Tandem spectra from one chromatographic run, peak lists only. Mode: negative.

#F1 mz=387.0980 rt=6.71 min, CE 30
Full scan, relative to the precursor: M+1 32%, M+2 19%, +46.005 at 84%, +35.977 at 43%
165.0414:1.00; 275.3052:0.72; 273.6988:0.57; 120.0507:0.55

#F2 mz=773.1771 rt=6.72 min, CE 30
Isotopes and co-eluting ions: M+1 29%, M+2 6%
281.2494:1.00; 283.2647:0.26; 196.8954:0.14; 282.2527:0.13; 116.9289:0.10; 309.2821:0.09; 178.8855:0.08; 640.9998:0.08; 168.0434:0.07; 508.2774:0.07; 89.0251:0.06; 546.4915:0.05; 507.1029:0.04; 564.5024:0.04

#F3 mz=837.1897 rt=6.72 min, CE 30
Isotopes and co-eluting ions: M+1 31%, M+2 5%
551.1099:1.00; 283.2641:0.93; 511.0966:0.92; 531.1033:0.92; 241.0130:0.91; 611.1290:0.85; 786.6607:0.82; 491.0886:0.77; 631.1346:0.76; 571.1161:0.74; 116.9289:0.70; 471.0814:0.61; 451.0754:0.55; 281.2487:0.55

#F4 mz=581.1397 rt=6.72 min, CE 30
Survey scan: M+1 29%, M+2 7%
279.2347:1.00; 535.1384:0.74; 255.2346:0.74; 534.1422:0.60; 152.9965:0.58; 485.8227:0.36; 116.9286:0.35; 167.0253:0.34; 137.1605:0.28

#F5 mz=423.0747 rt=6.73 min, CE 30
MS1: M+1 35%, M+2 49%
105.9932:1.00; 78.0291:0.98; 296.1285:0.97

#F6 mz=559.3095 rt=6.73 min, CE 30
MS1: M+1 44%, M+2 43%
391.2355:1.00; 175.0404:0.65; 559.3063:0.37; 97.0662:0.11; 227.2029:0.11; 423.1821:0.10; 391.2948:0.08; 392.2383:0.08; 409.2024:0.08; 61.9886:0.07; 383.3570:0.06; 116.9291:0.05; 527.3687:0.05

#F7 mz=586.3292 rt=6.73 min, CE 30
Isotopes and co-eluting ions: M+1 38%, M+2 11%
61.9885:1.00; 159.0853:0.42; 419.0534:0.32; 461.0989:0.24; 541.2540:0.13; 255.2348:0.07; 533.1355:0.06; 567.2936:0.05; 406.7218:0.05; 159.9898:0.04; 142.1613:0.04

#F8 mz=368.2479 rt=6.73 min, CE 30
323.1575:1.00; 168.9900:0.87; 323.3333:0.85; 258.9749:0.69

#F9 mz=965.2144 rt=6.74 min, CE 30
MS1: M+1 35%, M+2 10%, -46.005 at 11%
639.1219:1.00; 599.1091:0.97; 619.1144:0.92; 659.1270:0.86; 579.1021:0.77; 559.0958:0.69; 679.1350:0.65; 719.1461:0.57; 539.0889:0.57; 699.1395:0.54; 739.1575:0.43; 519.0818:0.39; 116.9288:0.34; 499.0758:0.27

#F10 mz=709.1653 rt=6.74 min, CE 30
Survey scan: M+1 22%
241.2184:1.00; 443.0891:0.76; 463.0979:0.75; 541.2529:0.73; 242.2213:0.70; 583.3057:0.69; 274.8835:0.60; 523.1148:0.58; 255.2345:0.54; 256.2374:0.52; 279.2345:0.47; 388.9669:0.46; 483.1048:0.34; 389.9728:0.31

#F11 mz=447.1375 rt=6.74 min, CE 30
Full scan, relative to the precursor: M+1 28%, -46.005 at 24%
269.0346:1.00; 225.0092:0.07; 105.1271:0.05; 178.0627:0.04; 90.8971:0.04

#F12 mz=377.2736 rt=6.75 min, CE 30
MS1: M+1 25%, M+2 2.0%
270.3999:1.00; 294.8069:0.89; 215.0050:0.81; 330.1220:0.79; 114.7809:0.77; 193.7305:0.75; 106.4543:0.73

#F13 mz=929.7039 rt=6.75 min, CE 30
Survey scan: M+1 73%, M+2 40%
116.9290:1.00; 99.9260:0.07; 117.9293:0.05

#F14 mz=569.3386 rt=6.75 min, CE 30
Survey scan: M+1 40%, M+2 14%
391.2350:1.00; 392.2374:0.13; 523.3326:0.05

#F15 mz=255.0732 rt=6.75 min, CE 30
148.9846:1.00; 135.1575:0.95; 103.9842:0.88; 96.9820:0.84

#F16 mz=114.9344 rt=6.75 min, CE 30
114.9345:1.00; 97.9317:0.02; 71.0140:0.01; 53.9468:0.01

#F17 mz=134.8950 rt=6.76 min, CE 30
134.8951:1.00; 134.8684:0.03; 134.9221:0.01; 134.0480:0.01; 134.9167:0.01; 134.9398:0.01

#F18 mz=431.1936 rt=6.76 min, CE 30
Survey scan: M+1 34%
431.1943:1.00; 178.9117:0.26; 413.1841:0.14; 162.9161:0.13; 177.9037:0.09; 299.0270:0.05; 341.0756:0.05; 414.1844:0.03; 100.9339:0.03; 153.8990:0.03; 348.8657:0.03; 282.9919:0.03; 61.9230:0.03; 114.0129:0.03

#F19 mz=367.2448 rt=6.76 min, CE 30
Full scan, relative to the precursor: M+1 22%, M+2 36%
323.2971:1.00; 150.8475:0.67

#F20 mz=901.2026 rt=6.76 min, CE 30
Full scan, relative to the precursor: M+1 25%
116.9289:1.00; 595.1217:0.41; 535.0944:0.38; 555.1023:0.34; 575.1099:0.32; 114.9346:0.25; 615.1202:0.24; 675.1421:0.23; 655.1351:0.22; 515.0868:0.20; 750.4598:0.19; 495.0808:0.17; 112.9864:0.15; 255.2343:0.14

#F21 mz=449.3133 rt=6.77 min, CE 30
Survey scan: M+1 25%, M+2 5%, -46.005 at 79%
271.0337:1.00; 221.9047:0.37; 269.0368:0.37; 165.9939:0.33; 65.0610:0.33; 209.8832:0.32; 199.8710:0.30

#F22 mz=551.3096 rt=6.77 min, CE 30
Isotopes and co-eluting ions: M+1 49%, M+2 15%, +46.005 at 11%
551.3099:1.00; 493.2310:0.12; 395.2263:0.03; 394.2196:0.03; 237.0967:0.02; 511.2369:0.02; 494.2314:0.01; 264.0844:0.01; 386.2645:0.01; 391.2375:0.01; 265.0916:0.01; 69.8851:0.01; 70.0878:0.01; 295.1053:0.01

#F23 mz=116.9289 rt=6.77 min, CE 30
116.9289:1.00; 99.9261:0.02

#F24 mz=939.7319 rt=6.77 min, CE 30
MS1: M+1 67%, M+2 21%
116.9292:1.00; 241.2171:0.36; 543.2144:0.34; 542.2184:0.30; 134.8324:0.28; 424.8774:0.26; 316.3085:0.26

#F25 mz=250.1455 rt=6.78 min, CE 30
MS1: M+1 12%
250.1455:1.00

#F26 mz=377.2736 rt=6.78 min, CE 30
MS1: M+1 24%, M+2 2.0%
110.9877:1.00; 192.1126:0.99; 138.0480:0.97; 56.9465:0.93; 113.8988:0.85; 55.0101:0.83

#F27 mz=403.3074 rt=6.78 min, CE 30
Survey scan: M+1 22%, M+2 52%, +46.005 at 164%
271.0321:1.00; 269.0342:0.35; 151.5209:0.21; 60.5832:0.20

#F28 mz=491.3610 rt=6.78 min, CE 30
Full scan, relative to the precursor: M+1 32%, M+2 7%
433.2646:1.00; 434.2666:0.11

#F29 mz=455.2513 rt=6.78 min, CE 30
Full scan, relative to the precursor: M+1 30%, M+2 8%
391.2354:1.00; 409.2459:0.88; 392.2381:0.10; 410.2480:0.08

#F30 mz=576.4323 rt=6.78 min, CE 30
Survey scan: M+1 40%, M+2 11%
576.4312:1.00; 96.9605:0.07; 64.0493:0.04; 444.0866:0.01

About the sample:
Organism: Acinetobacter johnsonii
Mass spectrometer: Thermo Orbitrap Exploris 120
Strain: isolate F22
Group: psychrophile
Material: sterilized milk culture
Method: negative ion mode
Treatment: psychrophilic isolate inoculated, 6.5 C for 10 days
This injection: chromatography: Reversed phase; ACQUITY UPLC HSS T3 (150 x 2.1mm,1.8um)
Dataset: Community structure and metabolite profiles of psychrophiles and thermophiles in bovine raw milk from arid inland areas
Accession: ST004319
